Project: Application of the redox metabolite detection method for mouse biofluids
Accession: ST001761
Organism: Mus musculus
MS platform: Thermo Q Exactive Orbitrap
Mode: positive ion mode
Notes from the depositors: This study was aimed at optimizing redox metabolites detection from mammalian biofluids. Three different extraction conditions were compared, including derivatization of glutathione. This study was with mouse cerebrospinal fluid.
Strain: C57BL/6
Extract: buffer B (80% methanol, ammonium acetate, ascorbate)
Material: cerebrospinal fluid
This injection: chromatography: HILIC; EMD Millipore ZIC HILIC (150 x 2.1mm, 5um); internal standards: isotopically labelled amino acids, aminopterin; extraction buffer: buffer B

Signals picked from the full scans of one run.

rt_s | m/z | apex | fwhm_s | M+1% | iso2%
334 | 184.068 | 2.0e4 | 11 | - | -
334 | 425.214 | 2.0e4 | 15 | - | -
334 | 213.185 | 1.6e4 | 8 | - | -
336 | 138.116 | 5.7e4 | 23 | - | -
337 | 183.083 | 3.2e4 | 17 | - | -
337 | 188.129 | 1.7e4 | 21 | - | -
339 | 521.381 | 6.5e4 | 45 | 30 | -
339 | 159.076 | 5.5e4 | 18 | - | -
339 | 760.219 | 2.3e4 | 11 | - | -
339 | 464.144 | 2.2e4 | 36 | - | -
339 | 174.112 | 2.0e4 | 26 | - | -
339 | 156.102 | 1.9e4 | 12 | - | -
340 | 614.482 | 4.5e4 | 20 | - | -
340 | 356.221 | 3.7e4 | 45 | - | -
340 | 228.207 | 3.6e4 | 27 | - | -
340 | 600.467 | 3.4e4 | 32 | - | -
340 | 322.909 | 3.3e4 | 50 | - | -
340 | 658.508 | 3.3e4 | 32 | - | -
340 | 759.220 | 2.8e4 | 53 | - | -
340 | 376.305 | 2.6e4 | 12 | - | -
340 | 346.310 | 2.5e4 | 17 | - | -
340 | 129.105 | 2.5e4 | 23 | - | -
340 | 115.075 | 2.5e4 | 12 | - | -
340 | 181.028 | 2.4e4 | 14 | - | -
340 | 478.388 | 2.3e4 | 24 | - | -
340 | 186.160 | 2.2e4 | 12 | - | -
340 | 445.334 | 1.9e4 | 15 | - | -
340 | 183.138 | 1.8e4 | 14 | - | -
342 | 230.916 | 3.1e4 | 45 | - | -
342 | 225.196 | 2.7e4 | 113 | - | -
342 | 165.051 | 2.4e4 | 14 | - | -
342 | 170.117 | 2.4e4 | 24 | - | -
342 | 404.308 | 1.7e4 | 15 | - | -
343 | 906.842 | 2.5e4 | 20 | - | -
343 | 166.134 | 1.9e4 | 14 | - | -
345 | 261.071 | 3.8e4 | 12 | - | -
345 | 186.076 | 2.8e4 | 23 | - | -
345 | 158.045 | 2.7e4 | 17 | - | -
345 | 226.097 | 2.6e4 | 60 | - | -
345 | 304.899 | 2.6e4 | 39 | - | -
345 | 128.071 | 2.4e4 | 124 | - | -
345 | 169.086 | 2.1e4 | 18 | - | -
345 | 270.279 | 1.8e4 | 9 | - | -
346 | 171.124 | 6.5e4 | 20 | - | -
346 | 76.076 | 6.2e4 | 18 | - | -
346 | 198.087 | 5.9e4 | 15 | - | -
346 | 244.932 | 3.6e4 | 51 | - | -
346 | 198.112 | 3.0e4 | 71 | - | -
346 | 139.075 | 2.9e4 | 151 | - | -
346 | 233.113 | 2.8e4 | 8 | - | -
346 | 186.196 | 2.0e4 | 12 | - | -
348 | 332.999 | 2.4e4 | 48 | - | -
348 | 229.199 | 2.1e4 | 12 | - | -
351 | 144.927 | 7.4e4 | 74 | - | -
351 | 539.163 | 2.7e4 | 8 | - | -
351 | 932.857 | 2.3e4 | 18 | - | -
352 | 127.073 | 5.4e4 | 23 | - | -
352 | 314.146 | 4.3e4 | 54 | - | -
352 | 272.095 | 3.3e4 | 15 | - | -
352 | 158.190 | 2.9e4 | 17 | - | -
352 | 212.164 | 2.9e4 | 32 | - | -
352 | 370.431 | 2.7e4 | 24 | - | -
352 | 279.180 | 2.6e4 | 50 | - | -
352 | 794.720 | 2.5e4 | 23 | - | -
352 | 190.082 | 2.5e4 | 9 | - | -
352 | 304.205 | 2.3e4 | 30 | - | -
352 | 712.643 | 2.2e4 | 17 | - | -
354 | 240.142 | 4.1e4 | 62 | - | -
354 | 74.098 | 3.9e4 | 38 | - | -
354 | 421.321 | 3.6e4 | 232 | - | -
354 | 168.946 | 2.7e4 | 30 | - | -
354 | 355.116 | 2.6e4 | 18 | - | -
354 | 654.565 | 2.2e4 | 30 | - | -
354 | 425.364 | 2.2e4 | 41 | - | -
354 | 344.891 | 2.0e4 | 14 | - | -
354 | 272.258 | 2.0e4 | 35 | - | -
354 | 461.272 | 2.0e4 | 14 | - | -
354 | 346.310 | 1.9e4 | 21 | - | -
355 | 195.037 | 6.4e4 | 23 | - | -
355 | 293.074 | 5.2e4 | 21 | - | -
355 | 307.043 | 5.1e4 | 20 | - | -
355 | 234.917 | 3.5e4 | 27 | - | -
355 | 172.141 | 3.1e4 | 139 | - | -
355 | 122.096 | 2.6e4 | 56 | - | -
355 | 337.143 | 2.1e4 | 9 | - | -
355 | 131.107 | 1.6e4 | 14 | - | -
357 | 247.226 | 2.6e4 | 41 | - | -
357 | 188.129 | 2.5e4 | 18 | - | -
357 | 317.149 | 2.5e4 | 35 | - | -
357 | 175.112 | 2.3e4 | 15 | - | -
357 | 200.201 | 2.0e4 | 41 | - | -
357 | 126.055 | 1.8e4 | 23 | - | -
358 | 223.075 | 2.5e4 | 12 | - | -
358 | 836.766 | 2.5e4 | 17 | - | -
358 | 180.110 | 2.2e4 | 30 | - | -
358 | 410.186 | 2.0e4 | 14 | - | -
358 | 240.096 | 1.9e4 | 33 | - | -
360 | 218.113 | 6.9e4 | 33 | - | -
360 | 175.071 | 2.9e4 | 20 | - | -
360 | 213.087 | 2.7e4 | 17 | - | -
